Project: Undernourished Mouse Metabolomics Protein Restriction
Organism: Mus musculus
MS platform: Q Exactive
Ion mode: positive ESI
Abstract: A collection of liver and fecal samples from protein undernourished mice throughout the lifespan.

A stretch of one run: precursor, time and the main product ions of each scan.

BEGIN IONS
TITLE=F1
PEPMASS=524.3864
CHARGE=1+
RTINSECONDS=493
60.0827 54
86.0989 297
98.9870 21
104.1102 31
125.0035 176
165.0958 34
184.0787 999
387.3006 26
524.3865 44
END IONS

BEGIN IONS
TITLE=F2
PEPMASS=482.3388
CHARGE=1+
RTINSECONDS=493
55.0562 61
57.0355 64
57.0718 279
67.0564 38
71.0876 215
81.0722 45
83.0879 54
85.1035 86
95.0882 98
97.1041 55
109.1042 43
284.2555 38
341.3144 999
444.8995 42
END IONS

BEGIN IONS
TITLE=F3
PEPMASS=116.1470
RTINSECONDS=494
55.0561 13
56.0513 13
57.0718 14
58.0670 9
60.0465 16
70.0672 41
71.0877 9
72.0829 28
74.0986 427
81.0722 24
98.0993 162
100.1150 19
116.1469 999
END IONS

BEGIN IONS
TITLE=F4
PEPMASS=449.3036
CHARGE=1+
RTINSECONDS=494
89.0411 52
117.0369 185
145.0327 551
149.0644 87
177.0599 999
END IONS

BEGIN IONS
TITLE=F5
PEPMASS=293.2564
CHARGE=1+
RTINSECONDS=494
67.0563 968
69.0720 110
79.0566 126
81.0723 999
93.0727 148
95.0883 896
107.0888 98
109.1044 375
121.1048 109
123.1205 199
135.1210 88
137.1366 114
261.2289 102
293.2558 229
END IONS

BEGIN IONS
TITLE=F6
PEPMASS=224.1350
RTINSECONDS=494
56.9441 202
72.9393 230
79.0565 213
91.0570 186
93.0726 602
97.9716 263
113.9671 999
121.0683 186
131.9784 227
141.9629 430
155.9792 125
159.9738 547
165.0594 356
224.1347 892
END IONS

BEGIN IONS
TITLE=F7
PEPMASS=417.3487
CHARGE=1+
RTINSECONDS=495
66.0269 20
81.0723 132
97.1037 27
105.0370 23
109.0679 59
109.1039 23
137.0638 999
142.1316 25
165.0951 32
177.0963 39
191.1119 60
193.0346 24
399.3359 28
417.3461 110
END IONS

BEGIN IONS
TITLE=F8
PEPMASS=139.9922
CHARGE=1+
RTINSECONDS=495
55.0311 120
57.9367 232
58.0372 55
58.0671 999
69.0720 118
70.0672 250
72.0828 82
83.0628 261
85.9452 52
116.9753 608
END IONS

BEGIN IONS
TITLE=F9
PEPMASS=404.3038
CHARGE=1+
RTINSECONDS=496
69.0356 48
95.0884 65
105.0730 119
111.0471 41
122.0762 105
123.0842 87
150.0725 159
151.0798 999
152.0878 90
164.0877 40
189.0972 40
191.1127 131
386.2926 131
404.3033 764
END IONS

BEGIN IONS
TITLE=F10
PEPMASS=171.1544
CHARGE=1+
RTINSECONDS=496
55.0561 214
58.0249 27
67.0476 24
72.0465 999
77.0447 26
83.0879 292
89.0735 975
100.1150 51
171.1541 940
END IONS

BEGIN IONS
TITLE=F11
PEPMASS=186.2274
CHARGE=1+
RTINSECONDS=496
57.0719 96
74.0986 65
100.9703 27
114.9164 20
115.9573 32
116.9551 48
117.9624 18
118.9706 107
119.9790 90
121.9695 21
130.1630 172
134.9660 19
163.9702 41
186.2272 999
END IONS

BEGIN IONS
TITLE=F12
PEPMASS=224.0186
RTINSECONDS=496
56.9441 207
72.9392 253
79.0565 213
91.0569 157
93.0727 590
97.9717 254
113.9671 999
121.0684 219
131.9781 253
141.9628 601
155.9792 142
159.9738 698
165.0596 308
200.9786 164
END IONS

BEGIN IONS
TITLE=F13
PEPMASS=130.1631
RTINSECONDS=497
57.0718 82
70.0674 11
74.0259 19
74.0987 88
78.0010 81
84.0830 13
86.0087 11
86.0989 20
87.0066 276
88.1147 363
102.9849 10
113.9674 64
130.1629 999
END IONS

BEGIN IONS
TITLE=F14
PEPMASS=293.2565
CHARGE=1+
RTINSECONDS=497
67.0563 806
69.0719 120
79.0565 235
81.0723 899
93.0725 182
95.0883 999
107.0889 119
109.1046 296
121.1050 105
123.1204 167
135.1209 94
137.1365 110
243.2173 106
293.2563 250
END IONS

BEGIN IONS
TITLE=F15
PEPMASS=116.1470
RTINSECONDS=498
55.0562 11
57.0717 20
60.0464 12
70.0672 34
71.0876 12
72.0830 25
74.0986 444
81.0722 28
98.0994 194
100.1149 18
116.1469 999
END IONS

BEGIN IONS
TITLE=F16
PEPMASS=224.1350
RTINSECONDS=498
56.9441 171
72.9392 255
91.0569 158
93.0726 644
97.9716 279
113.9671 999
121.0683 213
131.9782 209
141.9628 577
155.9789 160
159.9738 597
165.0595 349
200.9781 165
224.1346 818
END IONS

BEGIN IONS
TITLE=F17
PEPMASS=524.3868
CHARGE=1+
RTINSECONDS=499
57.0718 35
60.0828 155
71.0750 45
71.0876 22
81.0722 23
86.0989 526
95.0884 21
98.9872 26
104.1101 999
125.0036 285
184.0788 930
461.3762 62
506.3753 86
524.3862 375
END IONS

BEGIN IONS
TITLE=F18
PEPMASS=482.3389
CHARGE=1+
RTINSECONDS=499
55.0562 47
57.0354 56
57.0718 256
62.0620 313
67.0563 51
69.0721 71
71.0876 203
81.0722 80
85.1036 133
95.0884 97
98.9870 75
109.1044 51
310.3192 116
341.3144 999
END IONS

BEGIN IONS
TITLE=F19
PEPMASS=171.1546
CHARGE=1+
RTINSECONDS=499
55.0561 203
72.0465 999
83.0880 274
89.0735 841
93.8716 28
100.1150 49
171.1543 907
END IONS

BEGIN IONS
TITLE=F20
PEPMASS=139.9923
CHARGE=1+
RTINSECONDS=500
55.0309 184
57.9367 193
58.0671 999
69.0719 191
70.0673 218
72.0828 76
83.0629 330
99.0707 56
105.9335 67
116.9752 702
123.0950 134
132.0303 61
END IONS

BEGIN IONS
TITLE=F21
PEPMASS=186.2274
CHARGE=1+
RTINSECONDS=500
57.0718 55
59.9424 16
60.9399 17
74.0987 56
100.9697 15
115.9577 44
116.9552 52
117.9631 31
118.9709 101
119.9790 87
130.1629 176
141.9882 22
161.1021 16
186.2272 999
END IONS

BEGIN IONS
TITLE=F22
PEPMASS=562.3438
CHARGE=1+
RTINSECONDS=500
60.0828 35
71.0752 29
86.0989 195
104.1101 999
503.2678 260
562.3412 156
END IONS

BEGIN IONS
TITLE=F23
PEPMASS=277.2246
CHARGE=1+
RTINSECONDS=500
67.0563 294
71.0876 183
79.0566 431
81.0723 382
91.0571 239
93.0726 600
95.0883 182
99.0833 206
107.0887 345
121.1050 302
135.1207 300
149.1369 157
179.1486 348
277.2242 999
END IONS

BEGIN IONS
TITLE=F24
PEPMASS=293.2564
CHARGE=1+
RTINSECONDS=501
67.0563 942
69.0719 102
79.0566 127
81.0723 999
93.0727 171
95.0883 863
107.0888 109
109.1045 365
121.1048 107
123.1203 205
137.1367 98
173.1373 118
243.2173 108
293.2556 214
END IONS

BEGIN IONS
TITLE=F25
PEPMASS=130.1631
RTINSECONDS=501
57.0719 97
74.0257 20
74.0986 141
78.0010 74
79.0247 9
86.0990 22
87.0066 281
88.1146 397
96.0119 16
107.1311 10
113.9672 58
130.1629 999
END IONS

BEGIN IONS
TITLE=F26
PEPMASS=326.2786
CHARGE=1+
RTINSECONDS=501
55.0560 328
57.0354 326
67.0563 728
69.0720 319
79.0565 685
81.0722 999
91.0568 360
93.0725 936
95.0883 836
107.0887 531
109.1044 358
119.0890 383
121.1049 596
135.1207 588
END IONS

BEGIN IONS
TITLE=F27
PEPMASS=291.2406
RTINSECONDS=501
55.0561 202
67.0563 250
79.0565 671
81.0723 384
91.0567 239
93.0726 903
95.0883 349
105.0729 194
107.0887 509
119.0890 135
121.1047 560
135.1209 452
149.1372 350
291.2401 999
END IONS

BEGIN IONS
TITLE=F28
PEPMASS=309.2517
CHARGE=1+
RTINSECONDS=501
67.0563 362
71.0876 521
79.0565 343
81.0722 451
91.0569 221
93.0726 503
95.0883 330
99.0834 496
107.0887 285
121.1048 267
135.1208 312
151.1162 198
179.1483 999
277.2242 676
END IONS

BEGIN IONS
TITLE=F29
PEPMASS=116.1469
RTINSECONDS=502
57.0717 12
58.0670 13
70.0672 38
71.0877 13
72.0829 23
74.0986 453
81.0723 34
98.0993 193
100.1150 19
116.1468 999
END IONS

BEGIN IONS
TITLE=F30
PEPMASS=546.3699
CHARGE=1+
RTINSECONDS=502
57.0717 48
81.0726 63
86.0989 162
104.1100 999
105.0872 51
142.8844 65
146.9855 73
259.2574 67
286.0851 71
487.2916 334
546.3699 293
END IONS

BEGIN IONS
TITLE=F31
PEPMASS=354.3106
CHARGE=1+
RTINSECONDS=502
67.0563 102
71.0876 192
79.0564 153
81.0724 127
91.0569 88
93.0727 205
95.0884 130
99.0834 296
107.0885 114
121.1046 137
135.1208 133
179.1485 551
277.2241 999
309.2520 350
END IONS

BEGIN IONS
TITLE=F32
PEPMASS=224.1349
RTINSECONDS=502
56.9441 182
72.9392 245
79.0566 196
91.0569 154
93.0727 560
97.9717 234
113.9671 999
121.0684 163
131.9778 161
141.9628 534
155.9791 174
159.9739 697
165.0594 249
224.1346 882
END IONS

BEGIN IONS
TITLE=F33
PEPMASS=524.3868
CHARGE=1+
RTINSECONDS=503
57.0717 40
60.0827 129
71.0749 38
71.0876 25
83.0876 21
86.0989 511
104.1101 999
125.0036 226
184.0788 908
506.3763 85
524.3859 456
END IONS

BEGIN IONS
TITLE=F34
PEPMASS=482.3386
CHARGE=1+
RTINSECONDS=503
57.0718 178
62.0620 326
71.0877 141
81.0724 57
85.1037 77
95.0884 39
107.9471 44
109.1043 69
136.8235 37
155.0147 64
310.3189 79
341.3151 999
421.2856 54
464.3278 50
END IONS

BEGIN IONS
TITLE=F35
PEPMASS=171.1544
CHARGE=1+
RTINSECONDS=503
55.0561 210
71.9034 24
72.0465 999
76.0693 27
83.0880 268
89.0735 833
100.1151 42
171.1541 909
END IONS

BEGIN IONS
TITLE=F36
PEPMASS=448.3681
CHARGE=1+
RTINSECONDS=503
95.0883 80
109.1042 47
122.0763 54
123.0842 54
150.0716 127
151.0798 999
152.0876 89
164.0882 48
189.0968 201
191.1121 158
203.1121 52
412.3441 127
430.3559 380
448.3677 441
END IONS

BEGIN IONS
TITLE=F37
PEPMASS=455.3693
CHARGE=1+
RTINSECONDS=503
55.0560 510
69.0719 680
81.0722 457
95.0885 554
107.0888 999
109.1045 656
115.0399 895
119.0887 318
121.1047 535
133.1056 407
147.9367 394
153.1149 381
249.2825 381
END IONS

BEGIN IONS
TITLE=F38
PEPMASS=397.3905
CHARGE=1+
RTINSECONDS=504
57.0719 153
67.0562 401
69.0719 116
71.0877 99
79.0566 68
81.0722 582
83.0881 130
95.0883 578
109.1046 263
119.0887 71
123.1205 184
141.1318 88
335.3037 825
352.3307 999
END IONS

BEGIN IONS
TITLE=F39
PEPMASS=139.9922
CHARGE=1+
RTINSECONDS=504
55.0310 134
57.9367 102
58.0671 999
69.0718 98
69.9341 50
70.0672 178
72.0829 66
75.0224 46
83.0629 338
97.0788 77
116.9754 405
123.0954 57
END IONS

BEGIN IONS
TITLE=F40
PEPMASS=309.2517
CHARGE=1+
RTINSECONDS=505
55.0561 198
67.0563 382
69.0719 295
79.0565 280
81.0358 500
81.0722 392
93.0726 250
95.0519 257
95.0883 160
105.0730 164
107.0887 179
109.1044 140
151.1162 331
277.2241 999
END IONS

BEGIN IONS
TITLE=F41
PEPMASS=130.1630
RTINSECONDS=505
57.0718 118
74.0257 16
74.0985 112
78.0011 48
84.0831 13
85.0676 9
86.0088 11
86.0990 15
87.0066 222
88.1146 412
96.0121 14
113.9674 44
130.1629 999
END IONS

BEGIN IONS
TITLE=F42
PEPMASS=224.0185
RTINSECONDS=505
56.9441 218
58.0670 128
72.9392 283
79.0565 172
93.0726 503
97.9716 247
113.9670 999
121.0685 170
131.9783 174
141.9627 581
155.9790 145
159.9738 623
165.0595 306
200.9782 137
END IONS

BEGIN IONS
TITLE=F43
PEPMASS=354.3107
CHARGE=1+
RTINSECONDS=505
55.0561 67
67.0563 167
69.0720 137
79.0567 108
81.0359 150
81.0724 105
93.0724 117
95.0522 102
107.0888 62
151.1160 172
161.1373 71
203.1333 145
277.2239 999
309.2501 336
END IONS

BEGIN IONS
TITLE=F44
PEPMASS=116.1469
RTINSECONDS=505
55.0559 10
57.0717 21
58.0668 11
60.0463 13
70.0672 50
71.0874 18
72.0829 29
74.0986 417
81.0722 25
98.0993 207
100.1151 22
116.1468 999
END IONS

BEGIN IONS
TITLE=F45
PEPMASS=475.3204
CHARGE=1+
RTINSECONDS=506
57.0719 37
67.0563 52
69.0721 46
85.0671 37
95.0886 57
107.0886 47
117.0371 147
121.1331 39
145.0328 573
149.0646 44
177.0598 999
END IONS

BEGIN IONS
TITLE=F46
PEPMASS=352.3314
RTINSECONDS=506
55.0197 123
55.0562 202
57.0718 146
67.0563 541
69.0719 318
79.0565 123
81.0723 625
83.0879 283
93.0727 144
95.0882 736
109.1045 320
123.1205 170
335.3037 999
352.3311 314
END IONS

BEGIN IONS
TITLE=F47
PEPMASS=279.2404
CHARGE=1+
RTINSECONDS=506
67.0563 999
69.0719 73
79.0565 73
81.0723 984
93.0726 84
95.0883 827
107.0884 79
109.1044 469
123.1204 320
137.1366 121
149.0277 350
201.0521 268
219.0632 427
279.2398 526
END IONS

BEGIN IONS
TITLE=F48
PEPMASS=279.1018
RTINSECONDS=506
55.0561 97
67.0563 999
69.0720 64
79.0565 90
81.0722 939
93.0728 97
95.0883 730
109.1045 434
123.1204 231
137.1365 65
149.0277 227
201.0525 207
219.0632 262
279.1013 640
END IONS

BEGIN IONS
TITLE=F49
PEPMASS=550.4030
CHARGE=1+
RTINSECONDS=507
55.0562 26
60.0826 125
86.0989 477
95.0882 32
104.1100 999
125.0035 230
142.0570 28
180.9027 30
184.0789 896
246.9679 36
336.2442 34
532.3961 59
550.4016 349
END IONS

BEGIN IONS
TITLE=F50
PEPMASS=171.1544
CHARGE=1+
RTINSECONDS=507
52.9349 25
55.0561 182
72.0465 999
83.0879 304
89.0735 840
171.1542 976
END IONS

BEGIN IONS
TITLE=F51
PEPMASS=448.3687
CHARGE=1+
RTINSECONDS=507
67.0563 46
95.0883 55
107.0523 50
122.0764 71
123.0842 80
150.0719 192
151.0798 999
152.0872 50
164.0877 46
189.0967 48
191.1122 162
412.3451 115
430.3560 544
448.3679 156
END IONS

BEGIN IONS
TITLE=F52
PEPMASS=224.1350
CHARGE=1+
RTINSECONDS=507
56.9441 242
72.9393 251
79.0566 165
91.0568 160
93.0727 434
97.9716 221
113.9670 999
121.0683 198
141.9628 379
155.9793 190
159.9738 519
165.0596 275
200.9782 202
224.1348 642
END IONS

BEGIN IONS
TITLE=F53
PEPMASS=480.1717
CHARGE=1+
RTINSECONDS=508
73.0489 226
91.0601 165
167.0605 217
209.0187 56
223.0701 644
225.0494 999
227.0288 125
267.0061 90
283.0386 136
285.0176 91
297.0909 241
299.0704 745
355.0804 167
371.1116 105
END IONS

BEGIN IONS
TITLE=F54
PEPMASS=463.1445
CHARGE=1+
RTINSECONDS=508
73.0489 319
91.0601 218
149.0494 55
167.0604 233
209.0175 103
223.0701 651
225.0494 999
227.0282 153
267.0070 138
283.0378 201
285.0176 125
297.0911 146
299.0704 872
355.0801 204
END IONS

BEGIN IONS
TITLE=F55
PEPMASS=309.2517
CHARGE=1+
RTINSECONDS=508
55.0561 191
67.0563 353
69.0720 324
79.0565 283
81.0359 428
81.0723 346
93.0727 365
95.0519 276
95.0883 150
105.0731 192
107.0887 197
151.1163 212
203.1332 158
277.2241 999
END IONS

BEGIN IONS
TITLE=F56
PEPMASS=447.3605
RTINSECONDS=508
67.0563 73
69.0721 67
81.0723 101
95.0885 137
123.0840 84
135.0843 105
149.1004 105
151.0798 999
167.0749 172
177.0960 307
191.1124 360
205.1291 184
429.3474 72
430.3579 169
END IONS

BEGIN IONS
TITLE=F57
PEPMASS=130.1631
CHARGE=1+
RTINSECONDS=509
57.0718 77
70.0672 10
74.0257 18
74.0986 107
74.1026 16
78.0011 92
84.0829 14
86.0990 17
87.0066 380
88.1147 411
96.0121 27
113.9671 77
130.1629 999
END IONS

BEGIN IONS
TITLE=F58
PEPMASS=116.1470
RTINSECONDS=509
53.0040 10
55.0561 16
56.0515 16
57.0718 26
58.0669 13
60.0464 20
70.0673 48
71.0876 23
72.0829 43
74.0986 434
81.0721 30
98.0994 266
100.1150 25
116.1468 999
END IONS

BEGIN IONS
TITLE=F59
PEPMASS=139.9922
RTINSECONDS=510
55.0309 196
57.9367 128
58.0670 999
69.0720 164
70.0673 197
72.0829 118
83.0628 356
116.9753 434
END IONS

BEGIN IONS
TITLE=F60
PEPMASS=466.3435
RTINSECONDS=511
55.0561 65
56.0513 66
69.0719 65
81.0723 62
84.0832 208
95.0883 87
98.9872 71
123.0838 68
151.0798 999
155.0149 87
294.3238 818
312.3348 416
448.3311 307
466.3426 620
END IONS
